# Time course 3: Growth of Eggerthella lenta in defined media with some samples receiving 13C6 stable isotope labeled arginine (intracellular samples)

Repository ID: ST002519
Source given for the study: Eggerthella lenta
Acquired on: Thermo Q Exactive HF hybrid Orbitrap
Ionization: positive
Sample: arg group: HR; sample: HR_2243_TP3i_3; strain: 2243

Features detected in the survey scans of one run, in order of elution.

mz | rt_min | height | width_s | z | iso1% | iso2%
157.0838 | 8.68 | 6.0e4 | 6 | - | - | -
139.0504 | 8.68 | 5.5e4 | 23 | - | - | -
214.2042 | 8.68 | 4.6e4 | 21 | - | - | -
196.2216 | 8.69 | 5.3e4 | 6 | - | - | -
102.0550 | 8.70 | 5.5e5 | 2 | - | - | -
240.1756 | 8.70 | 4.0e5 | 7 | - | - | -
237.1651 | 8.70 | 9.4e4 | 4 | - | - | -
196.1177 | 8.70 | 4.9e4 | 9 | - | - | -
190.1231 | 8.70 | 4.9e4 | 7 | - | - | -
198.0851 | 8.71 | 6.9e5 | 3 | - | - | -
192.0243 | 8.71 | 2.1e5 | 3 | - | - | -
350.0369 | 8.71 | 1.5e5 | 2 | - | - | -
349.0333 | 8.71 | 1.0e5 | 2 | - | - | -
372.0184 | 8.71 | 9.1e4 | 2 | - | - | -
60.0559 | 8.71 | 6.4e4 | 15 | - | - | -
243.0061 | 8.71 | 6.0e4 | 2 | - | - | -
233.1221 | 8.71 | 5.2e4 | 4 | - | - | -
214.0602 | 8.72 | 1.6e5 | 9 | - | - | -
213.2074 | 8.72 | 8.7e4 | 4 | - | - | -
158.0193 | 8.72 | 4.5e4 | 3 | - | - | -
305.2288 | 8.73 | 6.7e5 | 3 | - | - | -
258.1715 | 8.74 | 2.6e5 | 4 | - | - | -
237.1600 | 8.74 | 1.1e5 | 3 | - | - | -
241.1731 | 8.74 | 9.0e4 | 3 | - | - | -
115.0867 | 8.75 | 6.7e5 | 6 | - | - | -
70.0653 | 8.75 | 3.7e5 | 25 | - | - | -
196.1596 | 8.75 | 1.8e5 | 11 | - | - | -
170.0965 | 8.75 | 1.0e5 | 75 | - | - | -
597.2697 | 8.75 | 8.8e4 | 7 | - | - | -
416.1532 | 8.75 | 7.7e4 | 10 | - | - | -
119.0856 | 8.75 | 7.4e4 | 23 | - | - | -
232.1136 | 8.75 | 7.3e4 | 4 | - | - | -
358.2226 | 8.76 | 5.8e5 | 5 | - | - | -
113.0710 | 8.76 | 4.6e5 | 5 | - | - | -
356.2161 | 8.76 | 2.1e5 | 5 | - | - | -
163.1096 | 8.76 | 1.3e5 | 5 | - | - | -
148.0703 | 8.76 | 9.4e4 | 4 | - | - | -
166.1021 | 8.76 | 8.1e4 | 4 | - | - | -
114.0551 | 8.77 | 1.4e5 | 9 | - | - | -
181.4304 | 8.77 | 1.2e5 | 5 | - | - | -
